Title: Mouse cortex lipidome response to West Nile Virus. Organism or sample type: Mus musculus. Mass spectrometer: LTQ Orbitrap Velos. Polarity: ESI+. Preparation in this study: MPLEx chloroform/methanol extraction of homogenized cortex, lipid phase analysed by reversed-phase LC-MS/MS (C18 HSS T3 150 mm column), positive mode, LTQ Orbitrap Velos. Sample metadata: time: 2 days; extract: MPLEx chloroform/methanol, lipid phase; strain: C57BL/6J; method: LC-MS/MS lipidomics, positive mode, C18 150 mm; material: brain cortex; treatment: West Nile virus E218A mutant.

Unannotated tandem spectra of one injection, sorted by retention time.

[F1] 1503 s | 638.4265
mz  abundance
298.1162  4
354.1740  3
372.1075  8
526.2811  3
540.4161  4
558.4227  6
581.4655  20
582.2673  100
583.3304  3

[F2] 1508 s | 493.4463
mz  abundance
175.1869  5
211.0958  6
221.1508  5
255.2769  5
277.2721  7
299.2591  6
301.2589  4
375.2504  4
418.8872  8
421.4221  100
439.3510  18
450.5097  5
475.4338  18
483.8712  7

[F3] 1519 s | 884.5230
mz  abundance
341.3076  7
663.6596  3
681.5896  6
699.5292  38
717.5104  7
743.5342  7
761.4180  3
797.4922  78
825.4579  16
840.9132  4
841.6827  5
848.6116  13
852.6436  4
866.5226  100

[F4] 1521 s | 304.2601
mz  abundance
133.0399  5
148.1651  9
168.0099  8
180.1760  9
193.0854  6
215.1655  5
217.1024  12
243.2047  12
248.1241  12
251.1614  7
257.7315  15
285.2856  17
286.1758  53
287.2328  100

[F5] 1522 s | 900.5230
mz  abundance
95.0854  4
133.1018  3
155.0101  9
184.0732  100
185.0770  5
267.2669  3
341.3047  42
342.3073  6
354.2966  3
395.3149  4
410.3258  3
616.2272  3
640.5022  4
717.4600  5

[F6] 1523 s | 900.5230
mz  abundance
341.3117  8
526.3367  6
640.5290  29
697.5742  9
715.6051  28
759.5599  5
813.5026  16
841.5088  24
846.5356  6
857.5867  7
864.5659  19
881.5898  6
882.5160  100
883.5284  5

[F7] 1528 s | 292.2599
mz  abundance
122.9941  11
151.1022  19
159.0332  9
178.2130  9
180.0570  8
215.1890  14
220.0982  12
222.0588  23
236.1973  13
250.1809  9
257.1657  45
264.1729  11
274.1767  100
275.1669  40

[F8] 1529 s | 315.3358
mz  abundance
123.0912  11
179.0364  7
186.9726  16
189.0644  9
203.0887  9
214.9686  9
229.1041  17
241.0891  25
257.1363  31
259.1202  18
269.1270  67
273.1714  34
297.1727  100
299.1741  7

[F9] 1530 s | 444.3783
mz  abundance
176.9718  23
232.1489  10
311.3158  15
325.3833  22
339.2798  8
341.2505  8
381.2699  100
386.3297  9
399.2986  85
412.3566  10
414.7982  11
426.3688  69
427.2767  67
429.1748  31

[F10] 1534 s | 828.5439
mz  abundance
183.9437  27
496.4013  3
643.4395  3
687.5715  7
690.5399  3
705.4829  3
727.4335  4
741.3820  12
769.4806  11
784.5366  3
785.5231  7
792.5856  23
810.5270  100
811.6079  5

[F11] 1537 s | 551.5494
mz  abundance
270.2014  13
281.1317  6
282.2801  11
305.2032  8
391.7995  5
392.4155  24
393.2255  100
463.2947  4
491.3300  10
493.4957  6
498.3689  4
506.4837  6
533.3870  36
534.2791  5

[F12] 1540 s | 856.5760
mz  abundance
183.9902  17
522.3413  2
670.5795  2
698.4039  11
699.5820  2
715.5468  9
733.6724  3
769.5446  9
795.5116  2
797.4830  10
813.5519  5
820.5619  35
838.5803  100
839.5920  3

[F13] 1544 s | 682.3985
mz  abundance
297.1251  2
353.1879  29
525.2178  7
581.2798  49
637.3418  100

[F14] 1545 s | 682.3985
mz  abundance
263.1147  32
323.2490  21
342.2239  21
377.2765  68
398.8300  28
541.3572  100
558.7922  41
584.5620  22
604.1920  26
623.3497  22
631.8738  20
637.4381  48
639.1153  22
664.5826  34

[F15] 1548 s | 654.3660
mz  abundance
265.2293  36
310.2089  42
388.2823  44
422.3622  42
466.0388  38
510.4258  30
530.4637  65
542.2680  33
556.5369  60
557.5185  49
571.6049  29
593.2123  85
594.4182  45
636.4601  100

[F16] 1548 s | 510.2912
mz  abundance
167.9794  47
449.2395  100
467.2503  4
510.2920  62

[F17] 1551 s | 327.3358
mz  abundance
109.1062  7
171.0361  8
174.9672  17
250.9668  100
253.3120  9
263.2619  12
267.3329  19
271.2854  21
281.2157  71
282.3208  13
291.3613  14
299.2784  8
309.3555  90
310.1955  17

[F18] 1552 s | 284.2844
mz  abundance
150.1118  3
152.1037  3
164.1448  3
185.2391  3
199.1262  3
200.2309  3
213.2310  2
214.1310  3
247.2453  5
248.2218  44
249.2036  48
265.3023  3
266.2190  75
267.2094  100

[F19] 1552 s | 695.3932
mz  abundance
165.0309  15
168.0412  9
184.0730  37
241.0605  8
284.1667  9
297.1246  15
313.2727  10
353.1872  100
354.1081  10
428.1419  7
525.2132  21
581.2778  83
596.4277  11
637.3400  69

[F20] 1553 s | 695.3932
mz  abundance
357.1024  22
437.2698  42
438.2936  21
527.1821  37
528.4461  50
553.4259  23
571.1886  25
596.4424  21
597.3067  100
651.4280  26
652.3029  31
653.5965  23
677.4324  97
678.4633  47

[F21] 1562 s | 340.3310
mz  abundance
191.2174  26
194.0804  28
248.1749  25
249.3062  22
252.0955  44
255.0932  29
266.1980  22
274.3430  47
278.2100  28
294.3572  88
295.2911  36
298.3419  27
323.2700  100
337.2670  44

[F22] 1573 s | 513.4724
mz  abundance
230.0777  100
342.3680  4
437.4217  6
442.8148  3
450.2014  7
452.3367  4
453.4018  7
455.3447  6
467.1030  5
468.3286  9
477.3116  4
495.3553  24
496.4859  13
504.1963  8

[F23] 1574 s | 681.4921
mz  abundance
323.2691  33
341.2144  100
368.9635  21
397.2204  22
424.2234  21
453.5140  28
477.2445  24
558.2585  29
579.4850  21
584.2969  53
599.3518  36
622.9631  21
663.5617  72
664.4790  46

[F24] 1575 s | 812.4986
mz  abundance
95.0854  5
109.1014  5
120.9661  17
184.0731  100
207.9977  100
266.2841  9
313.2728  13
364.2616  5
605.5499  23
627.5311  11
629.4816  16
653.4719  5
671.4891  11
725.3693  5

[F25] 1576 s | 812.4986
mz  abundance
184.1697  7
207.9219  22
449.2984  9
605.6235  20
653.4541  7
671.4242  40
689.5385  7
714.5767  12
725.4670  30
751.5483  7
753.4506  45
769.6011  11
776.5605  15
794.4570  100

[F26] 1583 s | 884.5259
mz  abundance
624.5692  7
663.5103  7
681.5200  19
699.5254  55
717.5719  8
743.5002  5
796.5582  5
797.5121  72
825.5088  21
848.6228  23
852.6304  5
865.4406  6
866.5349  100
867.4481  7

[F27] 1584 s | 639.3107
mz  abundance
147.1168  14
148.1201  8
260.9924  7
337.0237  18
338.0269  17
339.0283  9
364.1749  3
393.0860  25
394.0893  35
395.0916  22
450.1522  4
451.1545  3
470.1204  3
639.3119  100

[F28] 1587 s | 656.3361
mz  abundance
191.0297  41
236.1693  33
270.2672  31
287.2206  30
342.3985  36
353.3315  32
389.0030  30
395.4679  35
560.4020  36
576.5775  32
623.6297  39
628.5391  37
637.9621  57
638.9402  100

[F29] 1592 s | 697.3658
mz  abundance
120.9656  3
184.0727  2
525.1786  4
577.5181  10
581.2433  4
599.5008  11
637.3039  100
638.3082  4
652.3579  2

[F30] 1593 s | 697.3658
mz  abundance
284.2551  10
415.4030  9
430.2321  8
556.5384  24
576.5026  12
577.6260  17
599.4754  100
637.4166  43
653.5752  14
654.4158  12
661.4301  9
664.4371  9
678.4992  14
679.4028  44

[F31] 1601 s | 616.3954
mz  abundance
222.1461  8
319.1695  9
335.2019  10
341.2830  16
392.3926  100
475.2405  13
515.4258  12
557.5117  10
560.2244  18
573.3425  10
580.5281  17
581.3686  17
598.5764  29
599.4948  12

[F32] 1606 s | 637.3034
mz  abundance
337.0620  7
393.1123  27
413.1382  5
449.1344  3
469.1895  5
525.3157  12
581.2810  100

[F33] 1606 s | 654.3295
mz  abundance
99.0260  7
234.1102  5
329.0966  6
330.1013  9
341.3046  22
388.1153  9
393.0872  6
409.0629  6
410.0681  5
541.1604  11
542.1605  40
597.2134  8
598.2230  66
637.3047  100

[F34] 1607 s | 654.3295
mz  abundance
329.1079  3
385.2309  5
541.8782  13
567.1405  2
597.3560  19
598.2140  100
611.1953  3
636.3918  3

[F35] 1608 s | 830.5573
mz  abundance
183.9789  17
478.2774  6
496.4018  4
620.5509  3
660.4359  4
672.5083  3
674.4957  10
689.4976  13
690.4912  16
743.3555  4
771.5459  4
794.5251  23
812.5382  100
813.4751  3

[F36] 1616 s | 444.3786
mz  abundance
250.2174  16
347.2764  13
362.4388  13
385.2209  14
387.2859  23
388.1321  19
399.3657  22
408.4533  12
410.8320  17
412.2497  11
426.3316  100
427.3626  67
429.1649  15
436.8607  13

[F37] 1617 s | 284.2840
mz  abundance
109.1121  3
150.0585  3
151.1272  3
171.1498  3
185.1967  3
199.1964  3
227.1746  5
228.1532  3
247.1543  7
248.1801  50
249.1920  50
265.2979  4
266.1788  92
267.2026  100

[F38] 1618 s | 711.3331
mz  abundance
184.0656  39
281.0263  16
505.7769  33
570.3216  23
587.4032  22
613.5894  34
626.2666  15
639.4349  19
653.1766  16
665.5505  18
666.5554  62
667.4485  54
692.4075  47
693.3982  100

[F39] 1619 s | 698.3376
mz  abundance
263.1450  12
387.1269  14
516.0646  13
558.4966  54
600.5656  55
633.3572  27
635.5149  11
640.4719  18
654.1629  100
656.3968  15
666.6245  13
672.7354  11
680.5649  22
681.6381  24

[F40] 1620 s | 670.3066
mz  abundance
293.1758  43
298.1742  24
308.9257  39
315.2532  33
341.3931  94
354.2679  29
387.2713  85
505.2310  50
568.4514  31
572.6379  32
626.7947  58
627.7569  66
652.3220  84
653.5122  100

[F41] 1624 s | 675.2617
mz  abundance
341.3425  2
407.1359  100
408.1165  49
656.5305  3

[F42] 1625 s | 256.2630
mz  abundance
126.1458  7
137.1788  6
145.0833  8
151.1074  6
158.1930  11
169.0781  9
172.2011  11
181.1987  6
186.1049  7
200.1229  6
221.2129  24
237.2704  4
238.2839  100
239.2177  27

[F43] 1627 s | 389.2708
mz  abundance
170.0635  5
204.0428  3
206.0733  22
292.2892  4
306.2485  29
372.2408  100

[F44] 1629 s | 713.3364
mz  abundance
371.2290  52
373.3637  64
401.1563  37
445.3107  29
526.5031  35
614.5926  29
653.4915  41
669.3336  96
670.4369  100
677.4281  64
694.5917  76
695.6519  88
696.5420  89
704.0938  48

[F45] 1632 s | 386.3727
mz  abundance
97.9717  32
141.9377  29
155.0648  28
204.0570  100
235.7760  29
238.9144  29
330.2132  46
338.1647  38
370.2291  63

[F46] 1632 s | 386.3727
mz  abundance
97.0142  5
156.1010  13
201.1182  9
206.0221  6
214.2536  5
220.8930  7
227.2122  17
248.0779  9
329.1674  10
330.2358  100
350.2441  11
368.3636  33
369.3007  18
370.3420  15

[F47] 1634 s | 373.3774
mz  abundance
111.0440  8
158.0201  3
187.0970  7
199.0612  7
208.0695  3
232.0848  3
284.2684  3
298.1275  4
337.2717  4
338.2785  3
340.1736  6
343.2734  6
357.1367  100
371.2721  9

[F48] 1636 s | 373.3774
mz  abundance
187.0891  79
223.1496  13
227.1315  21
245.1237  15
275.1189  10
295.1777  12
299.3097  21
317.2795  48
329.9392  15
332.1248  9
345.3240  22
355.2629  100
357.0241  11
371.2714  19

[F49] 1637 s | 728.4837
mz  abundance
184.0792  100
265.0468  5
291.2737  5
444.1961  6
445.1595  6
461.2044  5
526.3650  5
586.5142  7
605.4539  13
629.5771  5
684.4510  6
685.4191  26
710.4586  16
711.4150  13

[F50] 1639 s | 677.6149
mz  abundance
253.2010  7
350.4043  27
355.2893  8
407.2726  19
408.2059  67
409.2371  100
410.1580  8
411.1820  10
579.4961  11
592.4618  16
619.4984  8
632.9855  12
659.6168  13
660.4355  14

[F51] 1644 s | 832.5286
mz  abundance
155.0102  5
184.0730  100
185.0771  9
255.1736  9
297.1848  6
310.3115  5
315.1946  8
340.2265  9
341.3044  52
358.2378  12
395.3155  10
673.5064  6
691.4387  8
745.4740  9

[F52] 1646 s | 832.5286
mz  abundance
340.2150  5
341.2909  8
358.2964  4
492.2149  5
655.5351  7
673.5643  12
691.6185  46
735.6913  4
745.5090  9
771.5815  4
773.6202  6
789.5415  18
796.5673  11
814.5381  100

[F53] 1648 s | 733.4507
mz  abundance
135.0802  8
141.1583  5
165.1279  6
167.8308  5
175.1127  10
184.0731  100
185.0772  10
191.1427  49
207.1368  6
503.3295  6
568.8404  5
578.4890  5
598.1038  6
701.5640  6

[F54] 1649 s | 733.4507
mz  abundance
183.9956  33
337.1478  21
392.1651  35
445.1210  20
507.2119  27
549.5524  32
593.5676  23
626.9580  31
630.9171  52
634.6539  54
662.6954  21
689.5365  27
714.7257  100
715.4846  29

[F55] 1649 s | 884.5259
mz  abundance
155.0105  4
184.0731  100
185.0769  4
341.3043  33
354.2975  3
359.1402  3
465.2330  3
513.1464  6
513.2338  5
600.2331  3
699.5181  8
717.4495  9
725.5408  3
797.5076  32

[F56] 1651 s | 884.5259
mz  abundance
341.3670  6
624.6397  7
681.5996  10
698.7333  4
699.5577  39
717.5526  7
743.7448  8
797.4924  58
825.5305  6
841.5602  9
848.5582  17
852.6144  5
866.5459  100
884.5172  32

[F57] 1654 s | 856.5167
mz  abundance
183.9836  7
341.2579  5
524.3902  5
679.5824  5
697.5172  5
700.4844  4
715.5258  22
716.4642  4
769.5126  9
797.4915  5
813.3604  12
820.5497  26
838.5659  100
856.5284  12

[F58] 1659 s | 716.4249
mz  abundance
178.9763  5
191.0665  13
207.0945  56
285.0160  9
341.0789  5
410.1488  100
508.2390  9
510.5450  5
548.0524  43
604.1632  19
631.4010  5
660.3625  47
697.4548  5
698.4873  13

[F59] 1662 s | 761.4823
mz  abundance
183.9677  6
207.0090  8
398.2661  2
410.0977  8
508.2988  3
548.1432  11
604.3214  4
620.4958  7
642.3052  7
660.3428  8
698.3691  94
699.1359  3
716.3585  100
743.4440  8

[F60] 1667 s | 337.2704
mz  abundance
180.1916  7
193.1339  6
209.1378  9
231.1645  7
246.2863  15
263.2867  6
264.3001  17
281.3151  100
291.2159  7
296.1770  11
300.2605  7
306.2891  5
307.1986  88
319.3243  55

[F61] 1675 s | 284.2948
mz  abundance
150.1306  3
164.0832  3
171.0806  2
178.0978  3
185.0708  3
213.1583  3
224.2236  4
227.1650  3
247.2339  6
248.1978  50
249.1727  32
265.1899  3
266.1975  100
267.1929  70

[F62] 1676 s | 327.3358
mz  abundance
95.0856  14
98.9842  100
105.0331  12
137.0236  16
153.0697  49
171.0808  7
174.9917  9
215.0251  10
215.0709  42
229.1017  13
233.0358  75
251.0468  33
269.1403  5
327.3348  7

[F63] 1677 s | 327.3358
mz  abundance
133.1012  6
174.9810  11
197.1548  4
203.0464  7
227.1268  4
250.9081  100
253.1388  4
263.2971  8
267.1713  9
269.1985  5
281.1820  34
295.3297  8
309.1790  27
310.1369  4

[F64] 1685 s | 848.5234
mz  abundance
341.2529  15
533.4895  22
563.5254  13
571.5030  29
577.4664  15
656.5171  14
663.5814  64
694.5061  21
707.4916  47
761.4968  27
789.5309  15
805.5076  19
812.5817  15
830.5242  100

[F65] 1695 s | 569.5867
mz  abundance
256.2115  5
264.0140  4
266.7522  4
283.2299  5
283.9056  5
284.2941  66
285.2979  100
286.3010  52
287.8368  4
545.4310  4

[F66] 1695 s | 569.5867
mz  abundance
284.2608  54
285.2400  100
286.2269  53

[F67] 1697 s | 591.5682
mz  abundance
306.3800  9
307.2132  33
308.2362  16
335.3619  6
341.3844  11
392.3299  8
448.5342  7
450.0875  15
462.3900  10
555.5247  6
556.5535  7
573.4894  100
574.5121  39
575.3005  7

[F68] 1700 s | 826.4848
mz  abundance
104.1070  2
124.9998  2
184.0731  100
206.0730  3
220.0521  4
303.1256  6
341.3040  2
505.3074  4
643.4225  15
684.3419  5
750.3891  4
767.4157  28

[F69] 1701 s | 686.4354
mz  abundance
261.0005  4
387.1081  4
403.1993  7
404.2570  5
430.2981  7
432.0211  4
545.3922  71
546.4122  65
575.1920  11
623.4966  4
631.3069  100
655.5135  5
667.5950  4
669.4451  16

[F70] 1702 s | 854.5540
mz  abundance
184.0269  10
374.1834  2
496.3703  3
557.6429  3
628.5537  3
636.4489  4
713.5601  8
716.4869  3
756.7759  8
795.6840  13
811.5922  8
818.6488  13
836.5590  100
837.2867  4

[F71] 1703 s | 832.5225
mz  abundance
124.9997  6
184.0732  100
185.0769  15
186.0776  5
341.3045  15

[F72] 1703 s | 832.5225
mz  abundance
341.2962  7
498.5926  4
564.5856  3
566.2600  3
679.7954  4
691.5552  8
734.7200  9
745.5386  4
789.4911  4
796.6461  11
813.6444  11
814.5850  100
815.5046  3
832.5291  27

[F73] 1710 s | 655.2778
mz  abundance
143.0229  16
237.1667  31
297.2869  15
314.3183  13
325.1990  13
333.3301  19
341.3711  61
343.3827  16
371.3459  20
389.2534  44
395.3564  53
542.3667  14
599.3574  100
637.4468  62

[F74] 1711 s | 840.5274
mz  abundance
499.3752  10
508.4316  9
572.5140  6
575.3108  5
655.5583  12
699.5482  34
718.2201  6
753.5046  6
781.5990  22
790.5522  7
804.5687  12
818.7566  7
822.5529  100
823.5486  9

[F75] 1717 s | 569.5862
mz  abundance
131.0507  41
287.1556  44
295.2432  28
341.3492  100
348.2977  33
363.0888  42
401.1715  44
457.4066  70
482.7858  51
487.0381  46
505.4643  48
529.4479  51
553.3879  62
554.3256  43

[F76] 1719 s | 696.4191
mz  abundance
263.0901  6
356.0628  5
412.2563  11
413.2397  13
430.1868  21
431.2208  28
547.5108  10
548.4147  31
556.6035  6
598.5822  6
599.4857  100
617.4993  12
678.7711  7
679.5455  11

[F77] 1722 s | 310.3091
mz  abundance
113.0430  17
125.1110  14
142.1815  31
209.2197  16
237.2587  15
247.1965  100
254.3028  29
275.2460  16
293.3333  20

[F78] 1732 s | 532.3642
mz  abundance
269.1783  3
385.6548  3
396.1235  3
403.2645  3
431.2273  28
447.0817  5
469.3278  2
471.3132  38
472.3108  3
487.2740  100
489.2622  33
490.3469  3
514.1666  24
515.3524  14

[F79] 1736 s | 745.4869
mz  abundance
184.0184  23
191.1394  32
319.1051  22
463.2413  25
504.3726  27
554.3113  93
555.3281  100
603.7157  20
621.9406  43
644.3267  21
700.5254  85
701.3793  28
726.3899  48
727.4181  25

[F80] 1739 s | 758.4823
mz  abundance
133.0854  13
149.0446  14
184.0730  100
227.2004  54
255.2319  51
281.0509  26
299.0609  26
341.0185  12
341.3033  7
355.0670  12
359.0283  16
415.0343  13
599.4645  7
758.4811  17

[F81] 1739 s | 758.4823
mz  abundance
227.1807  23
255.1844  19
281.0067  38
429.0200  22
503.0336  34
573.4996  23
599.5125  15
617.4603  48
640.4066  15
700.4220  9
722.3586  11
740.4005  100
741.4197  27
750.0552  21

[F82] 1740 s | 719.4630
mz  abundance
121.1006  3
135.0803  29
136.0832  12
142.9487  2
149.0959  11
150.0993  6
163.1479  7
164.1513  4
184.0733  15
191.1428  100
192.1461  84
193.1489  17
437.2040  4
463.2241  5

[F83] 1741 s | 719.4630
mz  abundance
191.0832  3
192.1705  3
411.2285  3
463.2455  4
500.3434  3
501.1783  4
532.7678  3
534.2262  9
621.5657  9
645.4700  5
646.3722  27
700.8052  3
701.5643  12
702.4198  100

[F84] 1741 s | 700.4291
mz  abundance
115.0748  2
184.0731  24
191.1432  4
206.9932  3
219.1737  4
248.7981  3
260.2868  3
264.0949  37
313.1361  3
370.1768  4
482.2624  45
483.2670  5
642.0839  2
700.4288  100

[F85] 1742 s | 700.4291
mz  abundance
191.1216  8
410.1874  5
415.4006  7
457.5162  3
482.3372  9
508.3343  6
531.3768  7
532.3253  11
559.4525  4
561.0367  5
588.3727  16
603.6818  4
628.9466  5
644.3599  100

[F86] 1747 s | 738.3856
mz  abundance
498.3459  12
548.3234  100
596.7191  14
614.5256  8
639.5035  27
640.4608  12
653.7646  10
657.3953  26
658.6650  24
694.5706  14
695.4535  10
705.5765  10
719.5475  42
720.5587  32

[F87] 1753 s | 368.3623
mz  abundance
91.0905  5
106.0859  27
128.9544  5
166.9895  6
170.8215  6
175.0924  6
260.2422  7
295.0085  6
301.1252  6
317.1806  6
327.0776  100
333.3969  5
336.2899  23

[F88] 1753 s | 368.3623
mz  abundance
106.0442  10
175.1245  8
176.1917  8
241.0990  9
249.1917  8
256.2513  13
267.9906  9
307.3842  13
323.0150  12
326.3201  23
332.3140  8
336.3141  17
350.2699  100
351.2962  23

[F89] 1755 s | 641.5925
mz  abundance
283.2082  60
301.2487  51
319.2879  58
341.2888  97
556.5746  55
558.5638  49
581.7490  46
582.5735  69
585.5517  100
595.6352  48
598.4145  62
603.1672  48
621.3530  51
623.6140  56

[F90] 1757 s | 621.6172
mz  abundance
183.9866  5
185.0160  3
293.2915  5
294.2349  3
310.2856  37
311.2682  100
312.2568  42
393.3440  3
480.4591  3
594.3801  4
603.4024  10
604.4614  5
612.3203  2

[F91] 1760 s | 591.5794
mz  abundance
247.3112  5
265.2328  3
275.2992  4
282.2189  60
310.2565  100
433.1864  3
487.5604  2
503.4012  2
531.7061  5
533.3276  2
535.4041  5
546.2874  4
573.4313  18
574.5375  18
